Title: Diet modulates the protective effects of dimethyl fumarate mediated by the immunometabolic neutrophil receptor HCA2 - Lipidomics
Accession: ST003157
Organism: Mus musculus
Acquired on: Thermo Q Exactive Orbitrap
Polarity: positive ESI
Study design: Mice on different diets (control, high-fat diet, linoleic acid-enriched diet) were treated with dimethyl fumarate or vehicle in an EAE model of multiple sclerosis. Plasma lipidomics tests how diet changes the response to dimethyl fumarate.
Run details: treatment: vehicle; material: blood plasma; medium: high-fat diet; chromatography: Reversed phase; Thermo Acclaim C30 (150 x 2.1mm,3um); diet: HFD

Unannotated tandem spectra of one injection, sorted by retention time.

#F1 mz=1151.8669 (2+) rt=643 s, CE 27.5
168.257 (34), 171.543 (28), 184.073 (100), 262.661 (34), 266.962 (38),
662.801 (56), 900.085 (63), 1043.232 (47), 2213.784 (62), 2214.602 (51)

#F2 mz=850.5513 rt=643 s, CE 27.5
59.051 (9), 86.097 (45), 91.952 (100), 93.067 (11), 98.891 (16),
142.844 (12), 146.982 (99), 184.074 (83), 185.078 (13), 255.310 (12),
290.860 (12), 420.176 (13), 471.333 (12), 577.523 (23), 599.503 (75),
723.494 (43), 732.771 (13), 748.479 (13), 782.571 (24)

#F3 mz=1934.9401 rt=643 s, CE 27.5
146.982 (26), 162.921 (26), 169.124 (25), 184.074 (100), 207.436 (25),
224.712 (27), 285.377 (33), 363.789 (35), 415.031 (43), 782.560 (43),
832.577 (43), 897.799 (42)

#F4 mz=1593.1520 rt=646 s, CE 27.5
120.781 (2), 123.993 (2), 125.000 (2), 125.356 (2), 138.283 (3),
146.982 (20), 161.580 (3), 184.074 (100), 192.870 (2), 198.090 (4),
215.875 (3), 577.522 (5), 599.507 (12), 649.516 (28), 650.519 (16),
723.501 (9), 724.507 (7), 773.517 (7), 774.525 (5), 782.576 (9),
810.609 (7), 833.591 (6)

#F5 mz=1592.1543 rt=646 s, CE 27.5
146.982 (29), 146.992 (4), 173.728 (5), 184.074 (100), 192.375 (5),
232.178 (5), 268.912 (5), 335.908 (6), 458.812 (8), 463.792 (8),
507.255 (10), 577.519 (13), 587.933 (9), 599.499 (39), 649.519 (74),
674.045 (7), 689.450 (8), 723.500 (27), 737.626 (8), 773.513 (22),
782.573 (30), 832.591 (14)

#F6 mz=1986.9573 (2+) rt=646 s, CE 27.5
518.594 (32), 533.689 (35), 585.773 (42), 649.521 (100), 650.526 (43),
685.118 (39), 723.494 (52), 745.399 (33), 773.518 (50), 782.568 (70),
810.604 (71), 832.587 (99), 833.597 (48), 997.013 (38), 1355.802 (40),
1356.928 (43), 3484.314 (47)

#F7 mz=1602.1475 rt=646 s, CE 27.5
125.000 (4), 138.053 (1), 182.224 (1), 184.074 (100), 185.076 (3),
235.525 (1), 241.676 (1), 278.172 (2), 294.608 (1), 427.567 (2),
464.487 (2), 516.813 (2), 801.696 (2), 810.608 (4)

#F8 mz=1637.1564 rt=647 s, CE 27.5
184.074 (100), 219.260 (9), 263.118 (9), 373.342 (11), 476.814 (13),
480.122 (14), 507.151 (16), 507.216 (20), 507.331 (12), 610.623 (13),
860.798 (16), 1220.406 (14), 1251.852 (16), 1599.320 (17)

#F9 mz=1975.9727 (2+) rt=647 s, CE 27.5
390.113 (23), 412.543 (26), 493.463 (26), 621.386 (26), 760.590 (96),
810.606 (100), 938.643 (31), 1211.355 (33)

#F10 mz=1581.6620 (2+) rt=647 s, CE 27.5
262.638 (54), 293.012 (54), 537.926 (56), 810.605 (94), 887.539 (84),
909.670 (79), 1176.332 (81), 1877.850 (85), 2448.244 (87), 2846.992 (100)

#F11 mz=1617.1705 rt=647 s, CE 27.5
135.997 (15), 184.074 (100), 191.752 (20), 244.067 (20), 316.061 (20),
611.571 (25), 649.523 (88), 825.000 (31), 832.606 (30)

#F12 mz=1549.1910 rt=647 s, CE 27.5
119.162 (3), 153.077 (3), 170.183 (3), 184.074 (100), 185.078 (12),
202.289 (4), 277.430 (4), 616.159 (6), 1090.362 (8)

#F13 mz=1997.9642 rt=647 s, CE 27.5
146.982 (14), 177.946 (17), 184.061 (16), 184.074 (100), 222.344 (14),
310.556 (22), 649.516 (48), 722.356 (25), 896.675 (21), 1140.745 (26),
1337.703 (26), 1456.666 (25)

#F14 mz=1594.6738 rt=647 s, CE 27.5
115.449 (2), 117.891 (1), 125.000 (4), 129.011 (1), 130.055 (2),
132.967 (2), 134.146 (1), 144.725 (2), 146.982 (7), 184.074 (100),
185.077 (7), 521.280 (3), 599.504 (3), 600.508 (4), 649.519 (5),
650.521 (4), 1124.986 (4)

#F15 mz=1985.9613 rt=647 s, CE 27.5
184.074 (100), 199.840 (16), 251.486 (17), 319.373 (20), 399.400 (25),
671.392 (25), 878.740 (31), 940.941 (27), 989.084 (25), 1185.375 (31),
1605.275 (28)

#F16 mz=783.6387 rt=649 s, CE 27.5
86.097 (5), 91.953 (2), 104.107 (1), 125.000 (2), 146.982 (3),
184.074 (100), 185.077 (3), 600.507 (1)

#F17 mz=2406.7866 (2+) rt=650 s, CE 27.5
436.228 (3), 474.149 (3), 649.514 (4), 752.690 (4), 760.589 (16),
761.593 (7), 786.599 (9), 810.603 (100), 811.606 (36), 812.618 (6),
832.579 (6), 1136.195 (5), 1571.155 (6), 1620.199 (13), 1621.188 (13),
1622.189 (5), 3706.641 (5)

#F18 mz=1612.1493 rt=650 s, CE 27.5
125.000 (4), 130.127 (1), 164.088 (1), 184.074 (100), 225.800 (1),
251.253 (1), 507.257 (2), 769.478 (2), 810.598 (3), 842.124 (2)

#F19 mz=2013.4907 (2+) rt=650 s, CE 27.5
308.607 (5), 487.189 (5), 600.508 (7), 649.520 (38), 650.527 (20),
651.531 (12), 709.062 (6), 773.518 (19), 774.525 (17), 783.583 (10),
786.605 (25), 810.603 (100), 811.611 (35), 812.612 (7), 832.587 (32),
833.589 (30), 1537.101 (6), 1596.199 (12), 1597.247 (6), 1620.186 (12),
1621.164 (7)

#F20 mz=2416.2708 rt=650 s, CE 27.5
184.074 (100), 185.077 (5), 190.050 (3), 198.090 (7), 218.630 (2),
220.943 (3), 246.949 (3), 298.829 (3), 417.750 (3), 627.532 (3),
649.518 (23), 650.524 (5), 773.518 (10), 810.598 (7), 832.586 (11),
833.588 (5), 846.591 (4), 1031.885 (4)

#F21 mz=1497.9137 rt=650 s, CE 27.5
126.055 (23), 138.056 (24), 144.066 (28), 186.053 (17), 186.078 (49),
204.087 (100), 262.254 (26), 264.269 (54), 267.181 (14), 321.293 (15),
628.599 (20), 749.491 (17)

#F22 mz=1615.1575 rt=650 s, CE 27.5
118.415 (4), 121.624 (4), 125.000 (6), 184.074 (100), 185.077 (16),
196.414 (6), 268.335 (6), 352.998 (7), 1547.808 (9)

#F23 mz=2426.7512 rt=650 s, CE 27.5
184.074 (100), 198.090 (6), 245.833 (4), 520.919 (6), 649.519 (17),
773.510 (7), 810.605 (11), 832.582 (12), 1047.045 (6), 1470.855 (6)

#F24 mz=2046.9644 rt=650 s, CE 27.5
146.982 (16), 184.074 (23), 184.087 (3), 198.089 (15), 219.180 (3),
341.308 (9), 375.646 (5), 489.240 (5), 506.363 (24), 507.364 (5),
526.334 (17), 527.334 (6), 627.538 (10), 649.519 (100), 650.525 (14),
773.508 (35), 832.586 (43), 880.546 (6)

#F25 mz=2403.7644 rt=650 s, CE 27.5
174.862 (8), 181.882 (8), 184.074 (100), 219.759 (8), 241.868 (8),
279.493 (8), 472.462 (10), 480.490 (9), 649.521 (32), 773.510 (19),
891.806 (12), 934.237 (11), 1926.232 (13)

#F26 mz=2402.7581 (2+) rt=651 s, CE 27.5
649.521 (100), 773.518 (68), 832.586 (96), 1132.773 (58), 1369.819 (71),
1602.066 (64), 2032.203 (74), 2207.245 (69), 2302.677 (71), 3307.739 (71)

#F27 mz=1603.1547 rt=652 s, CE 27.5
125.000 (4), 138.011 (1), 156.096 (2), 184.074 (100), 184.098 (2),
185.077 (5), 206.644 (1), 457.352 (2), 623.647 (2), 666.879 (2),
810.600 (3), 1339.985 (2), 1375.044 (2)

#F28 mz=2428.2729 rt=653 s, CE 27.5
184.074 (100), 185.077 (5), 198.090 (9), 202.283 (3), 242.150 (3),
341.306 (5), 599.503 (8), 627.538 (9), 649.519 (83), 650.524 (28),
723.505 (4), 773.512 (40), 774.521 (12), 782.567 (7), 810.608 (9),
831.693 (4), 832.585 (41), 833.592 (15), 1144.476 (5), 2334.468 (6)

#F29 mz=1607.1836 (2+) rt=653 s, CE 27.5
295.874 (19), 354.485 (22), 466.878 (22), 599.506 (29), 649.523 (100),
650.529 (41), 773.515 (80), 810.617 (36), 811.610 (30), 832.590 (60),
833.593 (47), 862.365 (25), 1501.225 (27), 1803.184 (32), 2319.465 (34),
2526.925 (29)

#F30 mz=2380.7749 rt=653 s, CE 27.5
184.074 (100), 185.078 (4), 283.076 (5), 416.397 (5), 561.178 (5),
879.678 (6), 2069.077 (8)

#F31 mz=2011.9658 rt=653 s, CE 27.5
146.982 (5), 184.074 (100), 185.077 (4), 193.102 (2), 198.090 (3),
371.002 (3), 456.493 (3), 599.502 (3), 649.518 (26), 650.526 (9),
773.518 (13), 774.516 (4), 782.571 (4), 810.598 (3), 822.874 (3),
832.587 (12), 833.590 (4), 969.554 (3), 1151.014 (4)

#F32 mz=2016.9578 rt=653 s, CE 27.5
149.022 (2), 184.074 (100), 185.078 (5), 207.168 (3), 301.649 (3),
363.045 (4), 430.937 (4), 434.875 (3), 458.439 (4), 507.548 (4),
575.780 (3), 810.600 (6), 1404.273 (5), 1774.541 (5)

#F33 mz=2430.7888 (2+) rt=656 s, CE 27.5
507.281 (2), 524.377 (3), 625.522 (2), 627.542 (2), 649.518 (20),
650.521 (12), 651.530 (5), 773.510 (14), 774.513 (9), 775.517 (3),
782.579 (2), 808.591 (2), 810.604 (100), 811.607 (20), 824.623 (5),
832.586 (25), 833.588 (16), 834.596 (5), 1620.200 (22), 1621.195 (11),
1642.165 (2), 1644.139 (2)

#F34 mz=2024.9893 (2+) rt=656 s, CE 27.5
308.068 (1), 524.374 (3), 526.339 (2), 627.538 (1), 649.519 (6),
650.523 (5), 651.527 (1), 749.510 (2), 773.509 (4), 774.510 (4),
808.583 (1), 810.603 (100), 811.607 (34), 812.608 (4), 824.621 (5),
825.621 (2), 832.585 (5), 833.588 (4), 834.593 (2), 1620.208 (15),
1621.200 (13), 1622.190 (4)

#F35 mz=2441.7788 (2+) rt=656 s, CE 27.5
341.308 (2), 625.521 (5), 627.539 (7), 649.519 (77), 650.521 (26),
651.529 (3), 749.517 (3), 773.512 (57), 774.515 (19), 775.518 (4),
808.582 (8), 810.602 (32), 811.604 (10), 824.619 (6), 832.586 (100),
833.588 (37), 834.598 (7), 1620.200 (6), 1621.208 (4), 1622.203 (3),
1642.191 (10), 1643.181 (8)

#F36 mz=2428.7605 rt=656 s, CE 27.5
184.074 (34), 198.090 (11), 341.307 (3), 577.519 (5), 599.502 (10),
600.508 (4), 627.540 (7), 628.539 (3), 649.519 (100), 650.522 (38),
651.530 (6), 723.500 (8), 773.513 (47), 774.514 (18), 782.570 (9),
783.575 (4), 832.586 (45), 833.590 (19), 834.587 (4), 1642.111 (3),
1920.133 (3), 2185.828 (3)

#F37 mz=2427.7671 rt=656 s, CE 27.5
184.074 (55), 198.089 (12), 213.511 (3), 277.344 (3), 341.307 (5),
432.026 (4), 599.505 (10), 627.543 (9), 649.520 (100), 649.624 (7),
650.521 (31), 692.320 (4), 723.500 (11), 773.512 (52), 774.512 (13),
782.570 (11), 832.585 (53), 833.593 (15), 862.150 (4), 1223.891 (4),
1927.192 (5), 2129.844 (5)

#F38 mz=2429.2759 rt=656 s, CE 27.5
184.074 (68), 198.089 (13), 341.308 (5), 599.503 (11), 600.510 (4),
624.856 (3), 627.539 (6), 649.519 (100), 650.522 (56), 651.533 (7),
723.498 (7), 749.525 (3), 773.511 (46), 774.514 (28), 775.523 (6),
782.571 (7), 783.569 (4), 808.603 (3), 810.609 (6), 832.585 (45),
833.593 (29), 834.598 (9)

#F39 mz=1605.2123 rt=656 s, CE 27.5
124.250 (1), 124.625 (1), 125.000 (3), 135.472 (1), 147.127 (1),
169.815 (2), 184.074 (100), 185.077 (6), 191.813 (2), 451.221 (3),
456.611 (2), 468.878 (2), 498.857 (3), 507.098 (4), 507.170 (5),
668.843 (3), 799.719 (3)

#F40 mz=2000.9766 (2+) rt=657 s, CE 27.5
649.525 (17), 760.589 (22), 810.601 (100), 811.607 (31), 889.001 (11),
1362.568 (14), 1508.363 (12), 3501.265 (18)

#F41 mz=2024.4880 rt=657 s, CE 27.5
146.982 (19), 178.626 (3), 184.074 (100), 198.089 (8), 432.157 (2),
599.502 (4), 600.506 (4), 625.515 (3), 627.540 (4), 628.545 (3),
649.519 (57), 650.523 (40), 651.526 (10), 773.511 (21), 774.513 (12),
775.519 (6), 782.569 (6), 788.809 (3), 810.605 (8), 832.582 (20),
833.591 (20), 834.594 (4)

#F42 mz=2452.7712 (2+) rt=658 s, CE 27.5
341.305 (2), 469.276 (1), 489.239 (2), 506.361 (1), 627.537 (7),
628.546 (2), 649.519 (100), 650.522 (20), 651.523 (2), 773.511 (68),
774.517 (16), 775.522 (2), 824.620 (4), 832.585 (100), 832.754 (1),
833.589 (24), 834.582 (3), 1642.180 (10), 1643.183 (4)

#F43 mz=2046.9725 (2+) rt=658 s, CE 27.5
341.306 (3), 469.270 (1), 489.242 (2), 627.536 (7), 628.538 (2),
649.519 (100), 650.522 (27), 651.527 (2), 773.512 (63), 774.515 (20),
775.518 (2), 824.620 (3), 825.623 (1), 832.586 (86), 833.589 (29),
834.593 (3), 1642.187 (4), 1643.169 (3)

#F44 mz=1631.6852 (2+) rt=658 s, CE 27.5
341.308 (5), 489.243 (3), 506.362 (7), 526.330 (9), 625.525 (2),
627.537 (8), 649.519 (100), 650.522 (23), 773.512 (60), 774.516 (16),
808.593 (3), 810.604 (32), 811.607 (7), 820.620 (2), 824.622 (4),
832.585 (76), 833.589 (21), 834.590 (3), 1226.368 (2), 1226.892 (3),
1620.183 (4), 1631.680 (5)

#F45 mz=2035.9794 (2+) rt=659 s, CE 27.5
341.306 (3), 506.366 (2), 625.519 (5), 627.538 (7), 649.519 (96),
650.523 (34), 651.523 (6), 749.514 (3), 773.511 (64), 774.514 (24),
775.526 (4), 808.585 (5), 810.602 (30), 811.606 (10), 824.619 (6),
832.585 (100), 833.589 (35), 834.595 (7), 1620.203 (7), 1621.217 (2),
1642.174 (6), 1643.161 (5)

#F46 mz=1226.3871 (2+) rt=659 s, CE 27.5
182.379 (2), 184.074 (100), 185.077 (2), 227.326 (2), 292.886 (2),
341.306 (4), 444.386 (2), 506.368 (3), 526.335 (3), 627.540 (6),
649.520 (55), 650.520 (21), 661.651 (3), 773.509 (25), 774.502 (11),
810.601 (13), 811.611 (3), 832.584 (25), 833.595 (11), 940.436 (2),
989.502 (3), 1362.322 (3)

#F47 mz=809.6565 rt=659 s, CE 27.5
60.081 (1), 86.097 (5), 91.950 (6), 125.000 (2), 184.074 (100)

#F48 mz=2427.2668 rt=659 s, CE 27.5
184.074 (38), 198.090 (13), 250.598 (5), 507.132 (5), 507.205 (8),
627.539 (11), 649.519 (100), 650.525 (19), 756.271 (6), 764.864 (5),
773.509 (55), 774.514 (11), 784.534 (6), 832.581 (50), 833.583 (9),
866.047 (5), 982.309 (7), 1299.746 (7), 1474.108 (7), 1904.476 (7)

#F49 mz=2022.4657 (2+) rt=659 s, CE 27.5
406.858 (3), 423.355 (3), 464.507 (3), 599.505 (15), 627.534 (8),
631.198 (4), 649.520 (100), 650.522 (22), 721.485 (5), 723.497 (12),
773.511 (65), 774.510 (17), 782.571 (24), 832.585 (88), 833.590 (26),
1458.350 (4), 1760.584 (5)

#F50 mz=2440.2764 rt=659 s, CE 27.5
169.507 (3), 184.074 (68), 185.077 (6), 198.090 (12), 200.081 (4),
268.444 (3), 352.343 (4), 375.202 (4), 383.765 (4), 429.076 (4),
507.201 (6), 625.523 (5), 627.540 (6), 649.519 (100), 650.518 (26),
773.515 (47), 774.519 (10), 802.349 (5), 832.588 (41), 833.585 (14),
1036.178 (5), 1873.071 (5)

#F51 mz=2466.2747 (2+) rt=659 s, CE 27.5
374.406 (4), 405.274 (5), 431.852 (5), 466.503 (5), 649.520 (87),
650.518 (36), 651.533 (10), 675.536 (12), 705.443 (6), 773.511 (65),
774.509 (24), 799.524 (9), 832.586 (100), 833.588 (34), 834.585 (9),
858.606 (12), 1643.172 (10), 2613.090 (8)

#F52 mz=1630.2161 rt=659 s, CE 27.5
125.000 (3), 146.982 (12), 184.074 (100), 198.091 (5), 232.581 (3),
263.049 (2), 265.008 (3), 298.885 (3), 327.405 (3), 371.475 (3),
422.394 (4), 436.375 (3), 542.152 (3), 559.992 (3), 625.525 (7),
649.520 (42), 650.522 (3), 773.517 (13), 808.595 (5), 832.593 (16),
1288.250 (4), 1507.211 (4)

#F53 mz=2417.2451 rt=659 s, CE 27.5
184.074 (100), 198.089 (17), 221.506 (6), 272.346 (7), 338.120 (6),
590.587 (8), 599.498 (15), 625.518 (10), 628.542 (8), 649.520 (83),
650.519 (48), 651.522 (13), 664.156 (8), 711.111 (8), 773.506 (43),
774.516 (28), 832.592 (45), 833.594 (23)

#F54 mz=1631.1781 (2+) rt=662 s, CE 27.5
341.306 (4), 374.419 (3), 625.519 (21), 626.530 (4), 627.540 (10),
649.519 (100), 650.520 (39), 651.535 (8), 679.423 (4), 749.508 (19),
773.513 (48), 774.514 (23), 808.586 (23), 809.586 (11), 810.607 (5),
832.583 (61), 833.590 (31), 2148.435 (4), 2358.707 (4), 2675.498 (5),
2798.916 (5), 3223.995 (5)

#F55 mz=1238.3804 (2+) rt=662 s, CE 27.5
196.710 (7), 242.071 (8), 246.210 (9), 282.195 (8), 306.701 (8),
349.252 (8), 396.558 (9), 420.225 (10), 456.807 (10), 612.359 (11),
649.520 (100), 650.518 (75), 651.535 (13), 773.512 (54), 774.520 (30),
832.589 (38), 833.591 (26)

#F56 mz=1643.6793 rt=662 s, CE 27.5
113.541 (2), 146.982 (36), 184.074 (10), 184.483 (2), 187.804 (2),
198.089 (5), 227.028 (3), 229.600 (2), 282.061 (3), 341.306 (6),
352.962 (3), 524.536 (3), 626.519 (5), 627.538 (12), 649.411 (7),
649.519 (100), 650.521 (75), 773.511 (30), 774.515 (29), 832.586 (20),
833.589 (25), 1460.082 (5)

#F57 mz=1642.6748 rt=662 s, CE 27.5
146.973 (3), 146.982 (18), 152.037 (2), 180.092 (2), 184.075 (2),
198.090 (2), 219.488 (2), 228.501 (2), 341.306 (4), 571.141 (2),
625.522 (3), 627.542 (9), 649.518 (100), 650.429 (2), 650.523 (12),
773.511 (35), 774.516 (3), 801.982 (3), 832.584 (21), 833.591 (4),
895.516 (3), 950.747 (3)

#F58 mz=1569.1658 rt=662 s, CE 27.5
115.799 (3), 124.999 (2), 138.406 (2), 146.982 (6), 153.854 (3),
167.064 (3), 184.074 (100), 185.077 (5), 625.521 (4), 626.527 (5),
1231.855 (5)

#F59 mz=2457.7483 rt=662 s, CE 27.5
184.074 (100), 212.705 (47), 260.976 (54), 310.968 (59), 344.661 (55),
374.044 (58), 379.760 (59), 406.236 (58), 646.721 (78), 706.729 (82),
1551.001 (82), 2163.407 (84)

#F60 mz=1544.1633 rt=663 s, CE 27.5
143.084 (2), 184.074 (100), 216.233 (3), 328.201 (3), 598.499 (4)

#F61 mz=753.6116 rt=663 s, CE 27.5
86.097 (4), 91.951 (17), 111.938 (2), 184.074 (100), 224.278 (2),
274.732 (2), 389.297 (2)

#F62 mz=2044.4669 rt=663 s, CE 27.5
159.349 (33), 160.326 (33), 184.074 (100), 191.023 (41), 219.953 (45),
243.756 (36), 369.587 (43), 496.058 (54), 823.198 (49), 903.666 (61),
984.664 (65), 1127.012 (57), 1345.893 (72), 1978.257 (67)

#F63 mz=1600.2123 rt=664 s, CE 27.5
125.000 (4), 184.074 (100), 185.077 (13), 186.078 (4), 198.090 (3),
502.333 (1), 787.612 (1)
